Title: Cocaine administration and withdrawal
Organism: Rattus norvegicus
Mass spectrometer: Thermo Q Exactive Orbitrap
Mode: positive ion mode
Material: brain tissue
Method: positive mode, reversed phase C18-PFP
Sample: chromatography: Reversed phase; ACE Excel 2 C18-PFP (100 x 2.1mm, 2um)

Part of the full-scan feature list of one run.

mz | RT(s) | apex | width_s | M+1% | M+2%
412.0 | 113 | 4.0e4 | 2 | - | -
279.0 | 113 | 3.8e4 | 3 | - | -
300.1 | 113 | 2.9e4 | 2 | - | -
277.1 | 114 | 9.0e4 | 2 | 30 | -
362.1 | 114 | 4.8e4 | 2 | - | -
246.2 | 114 | 4.1e4 | 2 | - | -
297.0 | 114 | 2.7e4 | 4 | - | -
550.5 | 114 | 6.7e4 | 2 | - | -
526.0 | 114 | 3.7e4 | 2 | - | -
250.3 | 114 | 2.9e4 | 10 | - | -
377.9 | 114 | 2.7e4 | 2 | - | -
682.0 | 115 | 6.4e4 | 3 | 30 | -
203.1 | 115 | 5.3e4 | 2 | - | -
413.2 | 115 | 4.9e4 | 2 | 17 | -
221.1 | 115 | 4.3e4 | 3 | - | -
450.5 | 115 | 4.3e4 | 3 | - | -
251.2 | 115 | 3.5e4 | 3 | - | -
269.1 | 115 | 3.2e4 | 2 | 20 | -
404.2 | 115 | 8.5e4 | 3 | - | -
405.3 | 115 | 4.2e4 | 2 | 33 | -
262.1 | 115 | 3.3e4 | 2 | - | -
260.1 | 115 | 2.7e4 | 2 | - | -
455.6 | 115 | 8.1e4 | 2 | - | -
629.4 | 115 | 3.7e4 | 3 | - | -
552.9 | 115 | 3.3e4 | 2 | 19 | 21
478.9 | 116 | 5.2e4 | 2 | - | -
490.1 | 116 | 3.4e4 | 3 | 37 | -
160.2 | 116 | 2.9e4 | 20 | - | -
364.5 | 116 | 2.7e4 | 2 | - | -
257.1 | 116 | 1.1e5 | 2 | 11 | -
418.2 | 116 | 1.0e5 | 2 | 39 | 18
352.1 | 116 | 9.0e4 | 7 | - | -
385.0 | 116 | 8.5e4 | 2 | - | -
429.2 | 116 | 7.8e4 | 3 | 11 | 12
110.2 | 116 | 4.7e4 | 8 | - | -
462.6 | 116 | 4.2e4 | 2 | - | -
429.8 | 117 | 3.0e4 | 4 | - | -
551.0 | 117 | 5.9e4 | 2 | 39 | -
362.2 | 117 | 3.3e4 | 2 | - | -
343.2 | 118 | 1.1e5 | 2 | - | -
194.2 | 118 | 7.0e4 | 4 | - | -
504.0 | 118 | 6.3e4 | 2 | 30 | -
192.1 | 118 | 3.3e4 | 2 | - | -
537.0 | 118 | 5.1e4 | 2 | - | -
536.3 | 118 | 4.8e4 | 2 | - | -
449.2 | 118 | 3.3e4 | 2 | - | -
513.9 | 118 | 3.2e4 | 2 | - | -
535.6 | 118 | 2.9e4 | 3 | - | -
212.1 | 118 | 1.0e5 | 5 | - | -
501.0 | 118 | 7.1e4 | 4 | 20 | -
787.9 | 118 | 6.6e4 | 1 | - | -
189.1 | 118 | 4.9e4 | 2 | - | -
263.9 | 118 | 4.8e4 | 2 | - | -
351.5 | 119 | 4.2e4 | 2 | - | -
492.5 | 119 | 3.9e4 | 3 | - | -
226.2 | 119 | 3.7e4 | 2 | - | -
298.1 | 119 | 3.5e4 | 3 | - | -
526.7 | 119 | 3.4e4 | 3 | 26 | -
219.1 | 119 | 3.0e4 | 7 | - | -
249.2 | 119 | 8.3e4 | 9 | - | -
682.0 | 119 | 4.7e4 | 2 | 28 | -
209.2 | 119 | 3.6e4 | 16 | - | -
176.1 | 119 | 3.0e4 | 3 | - | -
434.5 | 120 | 5.6e4 | 2 | 24 | -
445.7 | 120 | 5.5e4 | 2 | - | -
165.0 | 120 | 4.4e4 | 4 | - | -
290.1 | 120 | 2.8e4 | 4 | - | -
150.1 | 120 | 1.2e5 | 2 | - | -
532.2 | 120 | 2.9e4 | 2 | 50 | -
563.0 | 121 | 2.7e4 | 3 | - | -
461.0 | 122 | 1.3e5 | 2 | 28 | 27
437.9 | 122 | 7.4e4 | 2 | - | -
492.1 | 122 | 7.1e4 | 2 | 42 | -
242.1 | 122 | 6.4e4 | 2 | - | -
319.0 | 122 | 4.4e4 | 2 | - | -
335.1 | 122 | 2.7e4 | 4 | - | -
513.8 | 122 | 4.5e4 | 2 | - | -
478.5 | 122 | 3.8e4 | 3 | - | -
775.9 | 122 | 3.0e4 | 3 | - | -
382.0 | 123 | 1.1e5 | 2 | - | -
379.0 | 123 | 9.1e4 | 2 | - | -
576.8 | 123 | 7.9e4 | 2 | - | -
184.2 | 123 | 5.9e4 | 2 | - | -
738.3 | 123 | 2.7e4 | 3 | - | -
512.3 | 123 | 9.1e4 | 2 | - | -
767.8 | 123 | 6.4e4 | 2 | 58 | -
756.7 | 123 | 5.0e4 | 2 | 39 | -
373.4 | 123 | 3.6e4 | 4 | - | -
442.8 | 123 | 2.9e4 | 4 | - | -
513.0 | 123 | 2.7e4 | 2 | - | -
536.3 | 123 | 2.7e4 | 4 | - | -
386.1 | 123 | 1.2e5 | 2 | - | -
714.2 | 123 | 1.1e5 | 2 | - | -
257.1 | 123 | 9.7e4 | 2 | - | -
578.3 | 123 | 7.9e4 | 2 | 25 | -
698.8 | 123 | 7.7e4 | 3 | 29 | 14
380.3 | 123 | 6.3e4 | 2 | 39 | -
731.8 | 123 | 4.7e4 | 3 | - | -
732.7 | 123 | 4.2e4 | 3 | - | -
364.1 | 123 | 3.6e4 | 3 | - | -
546.0 | 123 | 3.2e4 | 2 | 36 | -
766.4 | 123 | 3.1e4 | 2 | - | -
263.9 | 124 | 3.4e4 | 2 | - | -
511.2 | 124 | 3.2e4 | 6 | - | -
189.2 | 124 | 1.2e5 | 2 | 21 | -
232.1 | 124 | 7.1e4 | 2 | - | -
201.0 | 124 | 5.9e4 | 3 | - | -
665.9 | 124 | 5.9e4 | 2 | - | -
428.0 | 124 | 5.6e4 | 1 | - | -
315.2 | 124 | 3.7e4 | 2 | - | -
351.2 | 124 | 3.3e4 | 4 | - | -
231.1 | 124 | 3.2e4 | 3 | - | -
233.2 | 124 | 3.2e4 | 3 | - | -
420.0 | 125 | 4.8e4 | 3 | - | -
597.9 | 125 | 3.9e4 | 2 | - | -
293.3 | 125 | 3.5e4 | 3 | - | -
230.0 | 125 | 3.4e4 | 2 | - | -
212.1 | 125 | 1.2e5 | 2 | - | -
229.0 | 125 | 1.1e5 | 2 | - | -
418.1 | 125 | 8.9e4 | 2 | - | -
213.0 | 125 | 5.3e4 | 4 | - | -
419.0 | 125 | 5.0e4 | 2 | - | -
746.6 | 125 | 3.5e4 | 2 | - | -
551.0 | 126 | 6.5e4 | 2 | 30 | -
429.1 | 126 | 4.2e4 | 3 | - | -
329.6 | 126 | 3.0e4 | 3 | - | -
261.1 | 126 | 2.8e4 | 2 | - | -
642.1 | 126 | 2.7e4 | 2 | - | -
591.2 | 126 | 2.9e4 | 2 | 44 | -
509.6 | 127 | 5.3e4 | 2 | - | -
555.2 | 127 | 1.1e5 | 2 | - | -
416.8 | 127 | 8.0e4 | 3 | - | -
238.2 | 127 | 5.4e4 | 2 | - | -
510.0 | 127 | 3.4e4 | 4 | - | -
204.2 | 128 | 3.1e4 | 18 | - | -
375.8 | 128 | 8.6e4 | 3 | - | -
417.4 | 128 | 5.4e4 | 2 | - | -
306.3 | 128 | 3.1e4 | 2 | - | -
541.7 | 128 | 2.8e4 | 4 | - | -
295.1 | 128 | 6.9e4 | 2 | 20 | 22
374.2 | 128 | 5.5e4 | 3 | - | -
357.1 | 128 | 5.2e4 | 3 | - | -
634.6 | 128 | 4.5e4 | 3 | 30 | 20
390.2 | 128 | 4.5e4 | 2 | - | -
523.6 | 128 | 2.9e4 | 2 | - | -
423.5 | 129 | 1.2e5 | 2 | - | -
570.4 | 129 | 5.4e4 | 2 | - | -
80.3 | 129 | 3.1e4 | 20 | - | -
280.0 | 129 | 3.0e4 | 5 | - | -
380.4 | 129 | 4.3e4 | 3 | - | -
393.1 | 129 | 3.8e4 | 3 | 40 | -
258.8 | 130 | 4.4e4 | 3 | - | -
264.0 | 130 | 3.1e4 | 3 | - | -
164.2 | 130 | 3.3e4 | 20 | - | -
360.1 | 130 | 5.0e4 | 2 | - | -
218.1 | 130 | 3.6e4 | 8 | - | -
586.6 | 130 | 2.8e4 | 2 | - | -
501.2 | 131 | 4.3e4 | 2 | - | -
499.1 | 131 | 4.2e4 | 2 | 44 | -
228.2 | 131 | 4.0e4 | 9 | - | -
253.2 | 131 | 3.5e4 | 2 | - | -
587.9 | 131 | 2.7e4 | 2 | - | -
588.4 | 131 | 4.6e4 | 3 | - | -
92.5 | 131 | 3.0e4 | 4 | - | -
467.1 | 131 | 2.9e4 | 2 | 44 | -
300.4 | 132 | 9.9e4 | 2 | - | -
655.1 | 132 | 3.2e4 | 2 | - | -
467.7 | 132 | 3.0e4 | 2 | - | -
301.4 | 132 | 9.2e4 | 2 | 20 | -
436.0 | 132 | 5.8e4 | 3 | 39 | -
377.9 | 132 | 3.1e4 | 3 | - | -
417.4 | 132 | 7.5e4 | 2 | - | -
491.0 | 132 | 6.9e4 | 2 | - | -
193.2 | 132 | 5.6e4 | 2 | - | -
837.7 | 132 | 5.4e4 | 2 | 12 | -
192.2 | 132 | 4.7e4 | 2 | - | -
404.9 | 133 | 8.7e4 | 2 | 18 | -
472.4 | 133 | 5.5e4 | 3 | - | -
269.9 | 133 | 2.9e4 | 2 | - | -
208.3 | 133 | 9.0e4 | 2 | - | -
354.2 | 133 | 6.6e4 | 3 | 29 | -
372.1 | 134 | 4.7e4 | 2 | - | -
372.9 | 134 | 4.0e4 | 3 | - | -
430.4 | 134 | 3.1e4 | 4 | - | -
338.3 | 134 | 3.0e4 | 2 | - | -
288.2 | 134 | 1.1e5 | 2 | 18 | -
707.5 | 134 | 7.0e4 | 3 | 53 | -
117.2 | 134 | 6.3e4 | 8 | - | -
264.8 | 134 | 5.8e4 | 2 | - | -
83.0 | 134 | 5.1e4 | 4 | - | -
335.6 | 134 | 4.2e4 | 1 | - | -
869.8 | 134 | 3.4e4 | 2 | - | -
432.0 | 134 | 3.2e4 | 2 | - | -
318.1 | 134 | 2.8e4 | 3 | - | -
443.1 | 134 | 9.1e4 | 2 | 26 | -
281.2 | 134 | 7.2e4 | 2 | 16 | -
223.2 | 134 | 6.8e4 | 3 | - | -
364.8 | 134 | 4.2e4 | 2 | 27 | -
313.1 | 134 | 3.1e4 | 3 | - | -
525.6 | 134 | 3.0e4 | 3 | - | -
261.2 | 135 | 1.2e5 | 2 | - | -
239.2 | 135 | 1.0e5 | 2 | 18 | -
350.9 | 135 | 2.8e4 | 1 | - | -
457.4 | 135 | 3.9e4 | 2 | - | -
607.4 | 135 | 3.1e4 | 3 | 42 | -
612.6 | 136 | 7.2e4 | 4 | - | -
164.1 | 136 | 6.5e4 | 2 | - | -
147.1 | 136 | 5.6e4 | 2 | - | -
611.6 | 136 | 5.1e4 | 4 | - | -
203.1 | 136 | 3.7e4 | 5 | - | -
337.2 | 136 | 2.9e4 | 3 | - | -
646.0 | 136 | 1.2e5 | 2 | 23 | -
295.1 | 136 | 5.6e4 | 2 | - | -
442.1 | 136 | 4.2e4 | 3 | - | -
579.7 | 136 | 6.6e4 | 2 | - | -
741.6 | 137 | 7.5e4 | 2 | - | -
435.0 | 137 | 3.9e4 | 2 | - | -
513.4 | 137 | 3.4e4 | 2 | - | -
621.0 | 137 | 3.1e4 | 2 | - | -
579.2 | 137 | 2.7e4 | 4 | - | -
526.5 | 137 | 2.7e4 | 2 | 33 | -
301.3 | 137 | 1.1e5 | 2 | 24 | -
663.1 | 138 | 5.1e4 | 2 | - | -
368.0 | 138 | 6.6e4 | 3 | 26 | -
519.0 | 138 | 3.1e4 | 4 | - | -
650.6 | 138 | 2.9e4 | 3 | - | -
80.3 | 138 | 2.8e4 | 7 | - | -
459.4 | 139 | 9.7e4 | 3 | - | -
612.2 | 139 | 9.4e4 | 2 | 23 | 10
481.9 | 139 | 6.4e4 | 2 | - | -
367.7 | 139 | 4.9e4 | 3 | - | -
764.4 | 139 | 3.7e4 | 1 | - | -
402.2 | 139 | 3.0e4 | 3 | - | -
324.1 | 139 | 4.0e4 | 2 | 30 | -
448.2 | 139 | 2.9e4 | 3 | - | -
253.2 | 139 | 3.3e4 | 6 | - | -
300.4 | 140 | 9.2e4 | 2 | - | -
507.1 | 141 | 7.1e4 | 2 | - | -
761.0 | 141 | 4.3e4 | 3 | - | -
129.2 | 141 | 3.9e4 | 20 | - | -
222.2 | 141 | 3.5e4 | 16 | - | -
761.7 | 141 | 2.9e4 | 2 | - | -
356.0 | 141 | 4.0e4 | 2 | - | -
477.9 | 141 | 2.7e4 | 3 | - | -
306.2 | 141 | 9.0e4 | 2 | 22 | -
593.0 | 142 | 9.5e4 | 2 | 19 | -
194.1 | 142 | 8.7e4 | 3 | - | -
295.1 | 142 | 7.4e4 | 2 | 22 | 23
225.2 | 142 | 5.9e4 | 2 | - | -
445.1 | 142 | 5.3e4 | 2 | - | -
148.1 | 142 | 3.6e4 | 20 | - | -
596.0 | 142 | 3.3e4 | 4 | - | -
469.2 | 142 | 3.1e4 | 2 | - | -
557.9 | 142 | 3.0e4 | 3 | - | -
397.9 | 143 | 1.1e5 | 2 | - | -
595.6 | 143 | 4.6e4 | 2 | 58 | 28
159.1 | 143 | 4.4e4 | 3 | - | -
176.1 | 143 | 4.3e4 | 3 | - | -
137.2 | 143 | 4.2e4 | 2 | - | -
699.1 | 143 | 2.9e4 | 3 | - | -
441.0 | 143 | 6.4e4 | 3 | - | -
172.1 | 143 | 6.4e4 | 3 | - | -
144.3 | 143 | 4.2e4 | 6 | - | -
610.2 | 143 | 3.3e4 | 3 | - | -
214.0 | 143 | 3.0e4 | 3 | - | -
451.8 | 143 | 3.0e4 | 3 | - | -
119.1 | 144 | 4.6e4 | 71 | - | -
292.3 | 144 | 4.0e4 | 2 | - | -
105.1 | 144 | 3.9e4 | 26 | - | -
162.1 | 144 | 3.7e4 | 19 | - | -
653.8 | 144 | 3.3e4 | 3 | - | -
553.4 | 144 | 2.7e4 | 3 | - | -
216.2 | 144 | 3.0e4 | 18 | - | -
382.5 | 145 | 8.2e4 | 2 | - | -
344.9 | 145 | 8.1e4 | 2 | - | -
704.1 | 145 | 5.9e4 | 3 | - | -
686.0 | 145 | 5.0e4 | 2 | - | -
436.5 | 145 | 4.6e4 | 3 | - | -
742.9 | 145 | 3.4e4 | 2 | - | -
395.5 | 146 | 6.8e4 | 3 | 11 | -
534.2 | 146 | 2.9e4 | 3 | 39 | -
605.6 | 146 | 2.8e4 | 7 | - | -
527.0 | 146 | 8.9e4 | 3 | - | -
262.1 | 146 | 6.8e4 | 2 | 22 | -
622.8 | 146 | 3.2e4 | 2 | - | -
542.9 | 146 | 3.2e4 | 2 | - | -
547.6 | 146 | 3.1e4 | 2 | - | -
705.2 | 146 | 2.7e4 | 3 | - | -
195.1 | 147 | 7.4e4 | 21 | - | -
976.5 | 147 | 4.6e4 | 2 | - | -
462.7 | 147 | 4.0e4 | 2 | - | -
650.7 | 147 | 4.0e4 | 3 | - | -
610.5 | 147 | 3.3e4 | 4 | - | -
975.9 | 147 | 2.9e4 | 2 | - | -
697.6 | 147 | 5.0e4 | 2 | - | -
518.9 | 147 | 3.5e4 | 3 | - | -
749.6 | 147 | 3.3e4 | 2 | 41 | -
512.2 | 147 | 2.9e4 | 2 | - | -
413.1 | 147 | 7.7e4 | 3 | - | -
813.5 | 147 | 7.6e4 | 2 | - | -
518.6 | 147 | 6.1e4 | 3 | - | -
87.2 | 147 | 6.0e4 | 21 | - | -
643.0 | 148 | 1.1e5 | 2 | 20 | 11
305.2 | 148 | 9.6e4 | 2 | 27 | -
283.2 | 148 | 8.7e4 | 2 | 29 | -
482.6 | 148 | 7.4e4 | 2 | - | -
489.0 | 148 | 4.7e4 | 2 | - | -
597.7 | 148 | 3.6e4 | 2 | - | -
427.0 | 148 | 9.7e4 | 2 | 10 | -
253.9 | 148 | 7.6e4 | 2 | 19 | -
237.1 | 148 | 7.6e4 | 2 | 24 | -
426.0 | 148 | 4.7e4 | 3 | - | -
503.1 | 148 | 4.7e4 | 2 | 32 | -
314.2 | 148 | 3.8e4 | 2 | - | -
670.3 | 148 | 3.6e4 | 3 | - | -
652.1 | 148 | 3.4e4 | 4 | - | -
545.3 | 148 | 2.7e4 | 3 | - | -
261.2 | 149 | 8.5e4 | 2 | - | -
494.8 | 149 | 7.3e4 | 2 | - | -
160.1 | 149 | 3.4e4 | 18 | - | -
651.6 | 149 | 2.7e4 | 4 | - | -
354.1 | 149 | 7.2e4 | 2 | 24 | 14
571.4 | 149 | 5.8e4 | 2 | - | -
659.4 | 149 | 3.7e4 | 2 | - | -
457.5 | 150 | 4.5e4 | 2 | - | -
213.0 | 150 | 4.3e4 | 6 | - | -
438.1 | 150 | 3.6e4 | 2 | - | -
370.3 | 150 | 3.5e4 | 3 | - | -
666.1 | 150 | 3.0e4 | 2 | - | -
218.1 | 150 | 5.1e4 | 3 | - | -
173.1 | 150 | 3.8e4 | 20 | - | -
488.4 | 150 | 3.6e4 | 3 | - | -
307.1 | 150 | 3.5e4 | 2 | - | -
330.0 | 150 | 3.2e4 | 5 | - | -
523.5 | 150 | 3.1e4 | 2 | - | -
576.4 | 150 | 3.1e4 | 2 | - | -
477.4 | 150 | 2.8e4 | 2 | - | -
704.8 | 151 | 8.1e4 | 2 | - | -
524.9 | 151 | 4.7e4 | 2 | - | -
487.4 | 151 | 4.3e4 | 3 | - | -
541.7 | 151 | 2.8e4 | 3 | - | -
469.0 | 151 | 6.4e4 | 2 | - | -
487.1 | 151 | 6.2e4 | 3 | - | -
458.1 | 151 | 3.3e4 | 2 | 43 | -
486.4 | 152 | 5.6e4 | 2 | - | -
482.1 | 152 | 2.7e4 | 4 | - | -
537.4 | 152 | 5.9e4 | 2 | - | -
805.6 | 152 | 3.0e4 | 2 | - | -
402.5 | 152 | 7.6e4 | 3 | - | -
199.0 | 152 | 6.2e4 | 18 | - | -
213.9 | 152 | 6.2e4 | 3 | - | -
597.5 | 152 | 5.3e4 | 4 | - | -
179.2 | 152 | 5.0e4 | 2 | - | -
797.7 | 152 | 2.9e4 | 5 | - | -
215.0 | 152 | 2.6e4 | 2 | - | -
516.9 | 153 | 6.3e4 | 3 | - | -
143.2 | 153 | 3.4e4 | 50 | - | -
406.6 | 153 | 2.9e4 | 2 | - | -
662.6 | 153 | 2.9e4 | 2 | - | -
539.0 | 153 | 2.8e4 | 2 | - | -
414.1 | 153 | 7.3e4 | 3 | - | -
552.5 | 153 | 6.4e4 | 4 | - | -
300.0 | 153 | 6.3e4 | 3 | - | -
571.9 | 153 | 5.5e4 | 3 | - | -
553.0 | 153 | 5.3e4 | 3 | - | -
249.2 | 153 | 4.9e4 | 10 | - | -
774.5 | 153 | 3.6e4 | 2 | - | -
608.3 | 153 | 3.4e4 | 4 | - | -
483.0 | 153 | 2.9e4 | 4 | - | -
398.3 | 153 | 2.7e4 | 5 | - | -
365.1 | 154 | 9.9e4 | 2 | - | -
192.2 | 154 | 7.5e4 | 2 | - | -
558.6 | 154 | 7.1e4 | 3 | - | -
366.1 | 154 | 4.9e4 | 2 | - | -
571.4 | 154 | 4.4e4 | 2 | - | -
636.4 | 154 | 3.9e4 | 2 | - | -
626.5 | 154 | 3.7e4 | 3 | - | -
648.8 | 154 | 3.6e4 | 2 | 58 | -
82.9 | 154 | 3.1e4 | 5 | - | -
592.7 | 154 | 3.0e4 | 5 | - | -
630.8 | 154 | 3.0e4 | 4 | - | -
446.0 | 154 | 1.1e5 | 2 | - | -
590.7 | 154 | 1.1e5 | 1 | - | -
534.5 | 154 | 7.8e4 | 2 | - | -
723.8 | 154 | 7.8e4 | 2 | - | -
452.6 | 154 | 7.6e4 | 3 | - | -
724.6 | 154 | 6.7e4 | 3 | 27 | -
440.3 | 154 | 6.1e4 | 3 | - | -
434.0 | 154 | 6.0e4 | 2 | - | -
637.1 | 154 | 4.9e4 | 4 | 37 | -
450.2 | 154 | 4.8e4 | 3 | - | -
451.2 | 154 | 4.6e4 | 3 | - | -
381.2 | 154 | 4.4e4 | 3 | - | -
388.9 | 154 | 4.1e4 | 3 | - | -
594.3 | 154 | 3.7e4 | 3 | - | -
229.1 | 154 | 3.5e4 | 4 | - | -
538.4 | 154 | 3.4e4 | 4 | - | -
528.8 | 154 | 3.2e4 | 2 | - | -
546.8 | 154 | 3.2e4 | 1 | - | -
431.2 | 154 | 3.1e4 | 3 | - | -
